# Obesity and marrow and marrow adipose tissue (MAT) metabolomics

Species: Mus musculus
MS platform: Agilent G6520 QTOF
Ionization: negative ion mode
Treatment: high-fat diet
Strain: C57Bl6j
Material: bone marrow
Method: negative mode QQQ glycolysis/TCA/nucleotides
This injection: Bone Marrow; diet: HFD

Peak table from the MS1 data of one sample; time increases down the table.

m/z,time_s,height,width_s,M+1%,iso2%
786.680,632,1.5e3,55,51,-
894.638,632,1.5e3,25,-,-
131.081,632,1.3e3,30,-,-
180.927,633,6.1e3,233,-,-
308.100,633,3.2e3,20,-,-
738.675,633,1.5e3,50,-,-
718.758,633,1.5e3,36,-,-
778.697,633,1.4e3,40,-,-
182.924,634,2.2e3,195,-,-
198.964,634,1.6e3,12,-,-
474.937,634,1.5e3,30,-,-
1000.601,634,1.5e3,37,-,-
874.674,634,1.3e3,33,-,-
606.780,634,1.3e3,15,-,-
844.644,634,1.2e3,43,-,-
828.668,634,1.2e3,46,-,-
288.890,635,2.6e3,57,-,-
346.925,635,1.3e3,12,-,-
470.779,636,3.5e3,160,-,-
195.052,637,2.9e3,12,-,-
634.708,637,2.0e3,43,-,-
836.671,637,1.7e3,47,-,-
305.023,638,1.6e3,28,-,-
720.710,640,2.0e3,46,-,-
370.891,640,1.6e3,27,-,-
195.054,641,2.5e3,20,-,-
176.042,641,1.4e3,22,-,-
508.843,641,1.2e3,16,-,-
345.018,642,1.5e3,8,-,-
626.699,643,1.4e3,11,-,-
674.697,644,1.5e3,20,-,-
722.703,645,1.7e3,55,-,-
846.636,645,1.4e3,48,-,-
402.811,646,3.0e3,163,-,-
664.746,646,1.8e3,53,-,-
131.046,646,1.8e3,42,-,-
198.967,646,1.6e3,13,-,-
432.182,646,1.2e3,18,-,-
404.807,647,3.0e3,152,-,-
422.773,647,2.5e3,108,-,-
298.842,647,2.2e3,167,-,-
662.751,649,2.2e3,38,-,-
154.945,650,1.4e3,45,-,-
402.883,650,1.3e3,50,-,-
528.742,651,2.4e3,10,-,-
460.801,651,1.9e3,13,-,-
306.933,651,1.7e3,32,-,-
388.858,651,1.6e3,43,-,-
530.735,651,1.5e3,50,-,-
424.771,651,1.3e3,110,-,-
522.726,651,1.2e3,71,-,-
634.706,652,1.8e3,28,-,-
520.732,652,1.8e3,47,-,-
316.809,652,1.8e3,13,-,-
584.701,652,1.5e3,51,-,-
570.730,653,1.5e3,41,-,-
598.789,653,1.2e3,44,-,-
446.818,653,1.2e3,49,-,-
168.990,654,1.4e3,60,-,-
632.711,655,1.5e3,22,-,-
198.964,655,1.4e3,46,-,-
200.890,656,4.3e3,152,-,-
528.739,656,2.6e3,39,-,-
464.763,656,1.5e3,120,-,-
279.234,658,4.6e3,518,-,-
420.777,658,2.1e3,152,-,-
316.808,658,1.8e3,106,-,-
622.761,660,1.7e3,29,-,-
240.883,661,4.4e3,139,-,-
362.817,662,3.2e3,170,-,-
283.070,663,3.1e3,19,-,-
482.730,663,1.3e3,75,-,-
566.757,664,1.4e3,11,-,-
674.704,664,1.3e3,38,-,-
460.770,665,2.0e3,11,-,-
480.733,665,1.9e3,105,-,-
474.853,665,1.3e3,9,-,-
174.024,665,1.2e3,6,-,-
256.237,666,4.2e3,518,-,-
296.845,667,2.3e3,141,-,-
248.839,667,1.6e3,96,-,-
150.887,667,1.4e3,82,-,-
176.045,667,1.2e3,66,-,-
250.836,668,2.0e3,90,-,-
256.852,669,6.0e3,137,-,-
364.814,669,2.9e3,163,-,-
172.958,670,2.8e3,98,-,-
135.033,671,1.3e3,27,-,-
530.736,673,1.4e3,20,-,-
586.702,675,1.5e3,21,-,-
478.735,675,1.3e3,77,-,-
314.813,676,1.6e3,88,-,-
566.753,676,1.4e3,13,-,-
260.846,677,2.0e3,112,-,-
258.849,678,5.7e3,132,-,-
695.468,678,1.6e3,18,51,-
324.095,679,3.2e3,19,-,-
697.483,679,1.5e3,15,63,-
152.884,680,1.4e3,113,-,-
168.990,680,1.2e3,32,-,-
